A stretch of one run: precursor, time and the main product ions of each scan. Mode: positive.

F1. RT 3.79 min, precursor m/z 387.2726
strong (>30%): 205.1304
medium (5-30%): 98.0167 110.0680 138.1453 144.0791 152.0731 161.0387 178.1183 198.0789 212.0684 245.0571 249.1694 252.1687 272.1405 306.9227 332.2194 344.3722 385.2992

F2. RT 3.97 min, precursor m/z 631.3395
strong (>30%): 419.1932 631.3370
medium (5-30%): 116.0577 183.1167 213.0886 244.1183 299.0338 405.9079 446.0130 459.6761 472.2511 475.6804 505.8557 518.2582 519.2596 519.3076 526.3072 538.7570

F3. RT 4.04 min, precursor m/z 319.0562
strong (>30%): 134.0591 152.0701
medium (5-30%): 50.9922 124.0745 125.0818 135.0632 145.0232 150.0253 153.0759 167.9944 214.8901 272.8911 310.1454 317.2220
weak (<5%): 74.0536 140.9915 205.9529 253.0502

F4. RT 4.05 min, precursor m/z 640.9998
strong (>30%): 120.0838 129.1031 136.0737 157.1001 308.2090 384.1910 406.2764 433.0150 455.9861 462.0316 474.3156 478.9592 502.1827 548.9462 557.5400 568.2885 602.0250 603.0106

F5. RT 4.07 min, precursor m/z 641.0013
strong (>30%): 333.0601
medium (5-30%): 133.1057 155.1279 174.0980 334.0634 366.2067 372.2456 385.0409 388.9789 412.1432 446.8361 449.1965 460.1534 483.0704 510.1256 510.2061 585.1683 602.0162

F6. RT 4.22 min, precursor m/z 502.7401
strong (>30%): 120.0812 407.1982 429.2071 502.7405
medium (5-30%): 251.1155 287.1382 323.1668 335.6603 348.1836 349.6615 358.6723 360.1918 396.7083 398.1953 406.7062 407.6981 429.7098 474.2003

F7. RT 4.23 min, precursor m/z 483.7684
strong (>30%): 140.0717 169.1340 197.1283 263.1375 296.1958 360.1917 381.2151 395.2656 409.2089
medium (5-30%): 170.1346 185.0927 199.1444 264.1426 268.2034 292.1251 310.1392 365.2590 393.2523

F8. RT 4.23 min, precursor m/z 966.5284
strong (>30%): 360.1920
medium (5-30%): 169.1322 263.1393 361.1940 409.2072 508.2758 607.3485
weak (<5%): 264.1393 381.2138 410.2090 459.2588 480.2811 509.2773 608.3464

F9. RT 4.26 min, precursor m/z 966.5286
strong (>30%): 360.1911
medium (5-30%): 263.1379 361.1942 362.1979 381.2115 409.2053 480.2781 508.2748 509.2798 607.3413 644.0052
weak (<5%): 169.1350 264.1408 296.1961 310.1369 410.2116 459.2596 608.3462

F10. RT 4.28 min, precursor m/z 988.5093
strong (>30%): 988.5087
medium (5-30%): 183.0709 203.1043 204.0880 207.0812 207.1127 252.1403 261.1330 266.1131 584.3463 587.2378 639.6862 653.1653 768.3975 780.7736 793.0917 884.3754 973.4102

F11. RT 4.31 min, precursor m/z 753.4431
strong (>30%): 263.1382 360.1916 361.1934
medium (5-30%): 126.0561 126.1066 129.0545 167.1204 211.1474 264.1368 362.1987 367.2112 397.8343 516.8054 523.2833 537.3053 537.8205 638.3645 644.0076

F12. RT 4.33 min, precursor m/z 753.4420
strong (>30%): 263.1375 360.1903
medium (5-30%): 86.0995 126.0550 129.0515 166.0859 195.1141 197.1252 211.1387 264.1422 296.1992 308.1993 361.1935 362.1917 409.2426 519.2767 638.3507 751.4407

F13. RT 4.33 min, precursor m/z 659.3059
strong (>30%): 329.1504 506.2265 659.3067
medium (5-30%): 155.0809 190.1445 266.1521 330.1520 343.1652 418.1905 469.8324 492.2155 493.2126 494.2277 495.2298 497.9819 507.2303 563.8899 602.0157

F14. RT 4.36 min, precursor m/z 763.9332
strong (>30%): 211.1443 263.1420 360.1918 707.8992
medium (5-30%): 126.0530 183.1493 264.1417 308.1985 382.1680 382.2003 481.2503 540.3499 604.8007 658.8663 695.9816 707.3853 708.8724 763.9315

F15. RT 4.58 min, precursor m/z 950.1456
strong (>30%): 329.1280 330.1288
medium (5-30%): 65.0898 271.9920 322.1303 592.6359 622.0518 631.9172 644.0126 645.0059 685.0852 705.6435 749.7060 771.9725 797.6441 809.4040 930.8928 939.7383

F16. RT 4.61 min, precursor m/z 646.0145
strong (>30%): 644.0076
medium (5-30%): 128.1057 145.1046 174.0692 196.0975 223.9842 239.1802 317.0306 335.6849 341.8279 465.0018 545.3937 553.7679 573.2990 612.3182 622.0172 640.8685 644.1043

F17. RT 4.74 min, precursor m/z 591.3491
strong (>30%): 278.1896
medium (5-30%): 233.1317 279.1917
weak (<5%): 117.0703 191.0861

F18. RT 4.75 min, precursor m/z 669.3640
strong (>30%): 278.1896
medium (5-30%): 144.0721 191.0851 233.1320 279.1944 420.1403
weak (<5%): 77.9123 132.0894 152.0609 169.1348 198.8576 355.3257 375.2165 436.5011 479.3730 538.1023 566.8871 622.0309

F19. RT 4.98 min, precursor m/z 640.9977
strong (>30%): 84.0451 120.0773 129.9392 144.8150 284.0933 409.9509 418.8453 423.7906 427.4939 457.4455 510.4174 511.7431 517.7685 559.3110 572.2523 595.0775 602.0350 604.3804

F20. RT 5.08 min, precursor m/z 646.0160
strong (>30%): 644.0085
medium (5-30%): 88.1022 112.0887 132.0825 133.0850 146.1048 181.0352 228.0966 269.7803 345.1436 345.9531 370.8509 386.9429 388.3558 463.3219 470.3108 533.9597 596.8924

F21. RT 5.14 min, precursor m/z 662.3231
strong (>30%): 331.1647 343.1649
medium (5-30%): 164.0699 165.0742 166.0862 180.1022 329.1477 330.1576 332.1672 344.1659 494.2288 495.2283 496.2469 508.2421 509.2499
weak (<5%): 136.0772 285.1648 602.0127

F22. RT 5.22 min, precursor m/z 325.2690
strong (>30%): 208.1004 215.1085 238.1102 259.1138 268.1195 298.1296
medium (5-30%): 201.0882 202.0974 209.1071 227.1073 229.1047 232.1057 239.1179 245.1181 247.1143 257.1194 275.1301 289.1269

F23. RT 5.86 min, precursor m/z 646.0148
strong (>30%): 644.0114
medium (5-30%): 171.0688 181.0968 373.3781 379.8475 385.8451 405.2955 405.8039 444.7839 481.7914 483.8356 496.3112 512.7961 520.9308 549.4916 555.9971 580.6812 632.7123

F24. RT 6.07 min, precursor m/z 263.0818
strong (>30%): 167.0609 185.0712
medium (5-30%): 140.0485 141.0530 168.0636
weak (<5%): 172.9957 200.9402 205.0953

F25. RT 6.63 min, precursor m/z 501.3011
strong (>30%): 501.3015
medium (5-30%): 248.8652 290.2410 311.1967 316.1149 329.8866 360.7684 384.8422 389.8539 391.3861 394.3491 404.3876 406.4449 407.3270 407.7845 411.9861 412.4906 431.1705

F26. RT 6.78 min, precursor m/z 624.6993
strong (>30%): 622.0288
medium (5-30%): 477.9872 540.0059 558.0176 623.0313
weak (<5%): 393.9691 415.9718 455.9859 475.9919

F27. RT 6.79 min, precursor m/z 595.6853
strong (>30%): 595.6819
medium (5-30%): 121.0655 144.0815 147.0871 177.1185 210.8803 273.1276 278.1374 287.1471 342.8025 343.1965 345.1880 359.1051 365.8493 400.8137 407.2025 593.3470 594.0139

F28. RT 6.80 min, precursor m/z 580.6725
strong (>30%): 579.0007 580.6666
medium (5-30%): 121.0654 166.0876 177.1140 183.0925 199.0930 218.0982 247.2040 251.0776 306.6685 330.3849 339.8864 405.1833 424.7897 482.9220 551.9965 578.6644

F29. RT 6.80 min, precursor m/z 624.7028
strong (>30%): 622.0295
medium (5-30%): 477.9872 540.0059 558.0156 623.0297
weak (<5%): 393.9719 413.9753 455.9832 475.9933

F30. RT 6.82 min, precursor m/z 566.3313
strong (>30%): 133.0863 177.1137 291.2342 363.1889 522.6427 564.3275 566.3317
medium (5-30%): 98.0974 121.0636 131.1157 189.0484 207.0499 239.1066 251.0802 370.3881 415.6742 430.0091 505.2391

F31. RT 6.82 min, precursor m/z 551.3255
strong (>30%): 119.0883 126.0394 133.0884 181.0380 207.0592 218.1119 232.1375 275.0596 315.9842 407.2025 415.9660 426.8285 449.4454 452.1424 495.2506 522.2974 549.3114 549.6519

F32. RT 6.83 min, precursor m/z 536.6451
strong (>30%): 536.6401
medium (5-30%): 95.0500 147.0387 149.0923 155.0720 240.1159 287.1450 305.1597 373.9468 375.2010 376.8277 407.2007 419.0571 435.1795 451.2292 471.7391 529.8340 534.6393

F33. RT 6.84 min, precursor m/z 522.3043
strong (>30%): 105.0728 156.0852 171.0593 195.0002 232.0920 323.2196 339.8572 363.1852 387.8743 404.4556 407.2042 419.1750 419.8428 437.8643 451.2369 519.9666 520.2940 522.3033

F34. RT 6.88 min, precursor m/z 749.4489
strong (>30%): 129.0532 749.4490
medium (5-30%): 89.0639 123.0824 134.0890 144.0744 146.1025 177.1064 247.2069 289.1854 293.2425 481.9573 568.7296 606.1462 673.0987 683.4075 690.6329 691.8925

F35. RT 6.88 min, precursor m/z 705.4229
strong (>30%): 705.4169
medium (5-30%): 89.0595 131.0683 133.0851 144.0792 247.2002 507.7892 521.2530 533.9876 622.0118 644.0114 645.0081 662.8850
weak (<5%): 146.1001 237.0760 274.1866 581.3090 598.7543

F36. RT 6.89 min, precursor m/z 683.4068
strong (>30%): 683.4087
medium (5-30%): 315.1685 407.2152 680.9025
weak (<5%): 102.0687 146.0905 149.0535 240.1067 248.2197 310.1597 363.1663 397.2186 515.8889 549.9252 569.7778 620.8463 680.3901 681.4105

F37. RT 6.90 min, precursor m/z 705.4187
strong (>30%): 705.4189
medium (5-30%): 121.0655 129.1067 131.0702 210.1183 247.2077 273.2099 331.2927 408.2022 457.3310 527.8044 547.1318 581.7405 639.3735 642.3342 644.0147 691.3750 702.8851

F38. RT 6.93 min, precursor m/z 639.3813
strong (>30%): 639.3776
medium (5-30%): 210.0930 287.1438 365.1410 368.8823 375.2065 395.3604 407.2053 437.7978 449.3064 485.7878 489.3080 511.9232 523.0518 529.3903 530.2047 602.0119 636.3729

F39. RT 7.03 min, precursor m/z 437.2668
strong (>30%): 205.0858 233.1888
medium (5-30%): 122.8355 159.1187 163.0832 163.1470 168.9900 175.1463 189.0916 206.0897 215.1805 234.1900 245.2222 275.1519 288.9353 325.9091 340.9576 396.3492

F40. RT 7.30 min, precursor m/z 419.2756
strong (>30%): 419.2757
medium (5-30%): 94.0758 112.0561 137.0936 155.0068 196.8611 253.1041 268.0691 292.1169 321.2065 321.9949 331.2063 336.8662 339.2214 354.2949 357.2291 358.2374 417.2504

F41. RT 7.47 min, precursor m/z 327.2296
strong (>30%): 186.2209 187.2241 327.2286
medium (5-30%): 95.0874 110.0285 111.0819 149.1288 161.1322 163.0760 163.8461 174.1349 238.9192 239.9497 251.1032 268.9128 279.8975 284.8949 322.9089

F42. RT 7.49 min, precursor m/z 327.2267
strong (>30%): 171.0117 186.2194 187.2240 327.2232
medium (5-30%): 91.0560 100.0304 153.0725 156.0902 179.0668 182.1255 219.8740 222.8849 257.0632 285.2887 298.2267 299.9112 311.3090 316.2140

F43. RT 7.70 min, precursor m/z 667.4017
strong (>30%): 667.4008
medium (5-30%): 52.9931 96.9256 125.1264 155.9859 194.9275 221.0163 284.2677 338.2029 368.8671 383.1051 398.8424 525.2410 535.8452 612.3335 622.0239 664.4698 665.4661

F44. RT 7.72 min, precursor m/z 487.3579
strong (>30%): 487.3582
medium (5-30%): 90.9782 101.9522 105.0300 119.0492 135.1177 136.9222 149.0947 239.0358 256.2383 257.0822 291.2374 308.8656 325.2170 372.2189 402.3753 442.1423 482.1317

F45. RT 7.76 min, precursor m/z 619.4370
strong (>30%): 475.9941 477.9894 540.0057 558.0153
medium (5-30%): 267.9423 289.9427 309.9506 331.9508 333.9478 351.9620 393.9702 395.9661 413.9748 415.9729 455.9890 457.9797 541.0108 619.4367

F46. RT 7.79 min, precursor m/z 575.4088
strong (>30%): 575.4113
medium (5-30%): 121.0662 189.1236 247.1935 248.2118 264.9440 283.0892 302.8878 321.2748 337.0998 337.8301 340.9980 412.7250 412.9673 425.1055 451.3271 476.8997 554.8307

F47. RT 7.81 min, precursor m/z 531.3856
strong (>30%): 531.3832
medium (5-30%): 88.0798 155.0315 163.1546 193.0558 243.0883 271.9266 302.1288 336.1842 345.2361 390.3486 402.1322 415.3581 418.2262 435.8119 450.9005 466.7698 494.2762

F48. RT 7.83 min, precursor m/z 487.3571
strong (>30%): 487.3587
weak (<5%): 119.0840 145.0999 175.1937 199.0279 211.0710 240.2916 246.8905 258.9279 281.0460 281.7031 305.2953 305.8930 316.0479 325.2385 338.2432 359.2636 394.4638

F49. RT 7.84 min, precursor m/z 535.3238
strong (>30%): 535.3226
medium (5-30%): 155.0291 157.0429 233.0744 246.0884 263.2094 285.1775 295.2135 301.1381 313.2060 344.8227 396.0802 418.2341 424.7900 450.9978 485.4463 489.2510 532.3792

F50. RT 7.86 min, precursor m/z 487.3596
strong (>30%): 487.3591
medium (5-30%): 82.9463 158.9595 192.1345 198.8633 220.9425 226.1556 229.0677 259.8629 285.2910 297.0797 302.9035 311.0498 321.9060 358.7930 388.1957 444.2520 453.3017

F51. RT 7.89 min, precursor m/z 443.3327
strong (>30%): 443.3307
medium (5-30%): 95.0869 112.0856 133.1012 172.9931 175.0200 181.8252 239.1066 240.9175 255.0529 261.1237 269.0497 323.2304 341.2383 377.1906 386.2643 396.2542 401.8095

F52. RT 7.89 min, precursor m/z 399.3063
strong (>30%): 399.3084
medium (5-30%): 48.9241 161.0035 296.2907 297.2990 311.2964 343.2162 379.3193 380.3088
weak (<5%): 128.9532 135.0069 150.0892 175.9971 210.8920 279.9839 285.2707 290.9019 313.1039

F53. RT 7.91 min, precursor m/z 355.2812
strong (>30%): 285.1687 303.1840 355.2790
medium (5-30%): 102.0947 106.0634 107.0812 111.0609 150.0647 161.0463 199.0734 231.0363 248.8715 267.1634 269.0985 272.1570 304.1859 313.1987 339.2141

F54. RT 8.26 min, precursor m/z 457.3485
strong (>30%): 457.3497
weak (<5%): 141.0649 165.0978 175.1437 187.1687 255.0639 269.8982 285.1399 302.9692 313.2729 339.2018 343.2195 358.8946 370.2582 387.2641 389.7953 391.3510 408.8573

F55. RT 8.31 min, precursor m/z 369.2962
strong (>30%): 369.2957
medium (5-30%): 81.0221 83.0838 86.0968 102.9724 142.9576 144.9897 153.0184 161.1044 227.0921 230.9336 299.9008 300.9724 303.1109 324.3289 327.2276 328.2277 345.2420

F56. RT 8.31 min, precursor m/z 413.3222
strong (>30%): 413.3221
medium (5-30%): 108.0482 140.1455 145.0999 147.1158 149.9504 163.1470 174.9884 175.0305 211.7617 236.0426 241.1242 247.1654 267.1261 301.1448 315.1014 371.3260 374.1622

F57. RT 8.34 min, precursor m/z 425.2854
strong (>30%): 425.2867
medium (5-30%): 114.9831 121.1025 156.1473 271.9233 313.2024 324.3280
weak (<5%): 95.0849 135.0946 170.9544 173.0008 200.0872 213.0944 246.0976 283.0991 308.9529 355.2132 383.2488

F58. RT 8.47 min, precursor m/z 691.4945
strong (>30%): 691.4957
medium (5-30%): 166.9316 187.0217 210.9814 287.1876 296.2902 297.1531 326.9003 369.9941 429.2962 466.3318 515.3696 527.1742 596.8441 606.3958 656.9868 672.2480 676.6064

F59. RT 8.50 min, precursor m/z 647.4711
strong (>30%): 647.4709
medium (5-30%): 82.9462 97.0078 121.0137 138.0777 242.8405 277.1009 301.9009 318.7927 325.2148 370.9814 423.9956 425.8149 429.8032 466.7528 467.8056 644.0063 645.4333

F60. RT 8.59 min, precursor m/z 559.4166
strong (>30%): 559.4166
medium (5-30%): 120.0882 184.8881 185.8870 222.9176 233.0954 259.0781 303.1869 307.9998 330.8910 335.2226 341.2438 361.8376 362.8214 403.6563 445.1234 492.7127 557.2304

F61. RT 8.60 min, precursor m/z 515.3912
strong (>30%): 515.3932
medium (5-30%): 95.0829 149.0631 158.9693 240.9203 249.0752 261.1395 309.0122 318.0014 327.2259 343.2276 349.9017 373.2204 374.2455 375.0737 510.8754 513.3090
weak (<5%): 149.0072

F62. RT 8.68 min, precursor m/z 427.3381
strong (>30%): 427.3377
medium (5-30%): 81.0704 96.9177 120.0861 133.1040 167.1114 183.1867 184.8864 186.9999 201.8090 204.1057 209.0627 272.9864 284.2106 295.1996 324.3227 339.1979 382.2533

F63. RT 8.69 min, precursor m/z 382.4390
strong (>30%): 214.2541 382.4390
medium (5-30%): 129.0502 146.8363 151.1455 156.9930 164.0929 185.9928 186.2151 207.8946 217.0358 236.8006 242.2738 290.1699 297.1428 340.1614 364.3202 379.1078

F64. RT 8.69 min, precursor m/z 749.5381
strong (>30%): 749.5353
medium (5-30%): 184.0729 746.4985
weak (<5%): 134.9999 137.0098 171.1104 184.8925 243.1192 264.8533 271.1502 276.9982 298.1133 379.3091 390.8200 418.2394 544.6931 613.0369 746.6560

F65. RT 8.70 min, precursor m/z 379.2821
strong (>30%): 95.0830 112.0329 113.0219 133.1011 147.0507 149.0971 163.8943 212.2393 214.2498 253.1990 261.1332 295.1894 310.8707 313.1992 331.2155 342.3098 354.7862 364.3165

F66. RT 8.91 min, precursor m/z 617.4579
strong (>30%): 289.9420 393.9613 415.9789 475.9840 477.9895 540.0023 617.4592
medium (5-30%): 125.9883 248.9897 269.9396 274.9294 292.9192 334.9388 355.0069 413.9753 455.9914 457.9732 558.0174

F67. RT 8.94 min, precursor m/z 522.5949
strong (>30%): 522.5945
medium (5-30%): 80.9487 200.2081 218.2675 233.0712 244.9856 270.3092 271.2517 288.8473 298.3398 299.3466 353.2078 353.3087 369.1876 405.8719 448.7586 465.3620 507.5785

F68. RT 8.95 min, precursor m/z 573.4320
strong (>30%): 573.4329
medium (5-30%): 81.0723 177.1065 209.1175 221.0015 243.0357 250.2188 299.1269 302.2015 315.2234 323.0875 327.2252 330.2299 349.1514 352.2225 375.0857 452.4258 565.5344

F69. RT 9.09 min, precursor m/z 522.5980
strong (>30%): 522.5983
medium (5-30%): 107.0565 121.0115 175.1146 193.1386 193.8880 241.1427 244.9420 298.3421 363.2845 367.1852 442.8826 477.2382 507.4233
weak (<5%): 109.1025 271.2616 431.1805 516.6520

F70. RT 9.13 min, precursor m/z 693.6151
strong (>30%): 675.6049 693.6150
medium (5-30%): 80.9505 127.0370 171.0116 184.8829 213.0219 256.1142 294.9469 339.3150 343.2186 439.3103 446.7396 566.3142 623.3715 643.2158 676.6012 677.6067

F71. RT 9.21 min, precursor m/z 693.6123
strong (>30%): 677.6035 693.6105
medium (5-30%): 121.0115 152.9987 158.9718 184.8880 226.9465 240.9137 298.1098 302.8340 311.2914 323.8309 373.2450 390.8199 439.3148 598.3941 655.6574 675.6124

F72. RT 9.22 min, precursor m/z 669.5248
strong (>30%): 507.4146 669.5231
medium (5-30%): 200.9710 213.0062 239.0050 283.2658 285.2805 330.1103 339.2286 340.2262 340.2360 372.2993 415.2364 476.4002 508.4197 583.4067 653.5001 667.4048

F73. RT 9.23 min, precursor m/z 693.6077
strong (>30%): 693.6136
medium (5-30%): 93.0106 150.9988 184.8947 260.8312 284.8026 353.2712 390.6862 439.3077 440.3102 473.6577 517.1398 636.1480 643.5685 657.0373 675.6066 676.6092 678.5968

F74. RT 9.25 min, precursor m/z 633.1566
strong (>30%): 329.2482 633.1536
medium (5-30%): 68.0128 173.0920 223.0719 225.0581 226.0538 226.9572 287.0130 302.0739 302.1551 355.0740 357.0755 358.0697 479.9926 624.5964 629.5294 631.4631

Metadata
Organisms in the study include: Staphylococcus aureus, Staphylococcus haemolyticus, Acinetobacter pittii, Pantoea conspicua
MS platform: maXis
Study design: Bacterial isolates from the International Space Station were extracted with 50% methanol and profiled by C18 LC-MS/MS in positive mode. The study pairs metabolomic data with metagenomes of each isolate. Runs include isolate samples, solvent and resuspension buffer blanks.
Extract: 50% methanol
Method: C18 reversed phase, positive mode, maXis Impact
Data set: Metabolome vs Metagenome Project
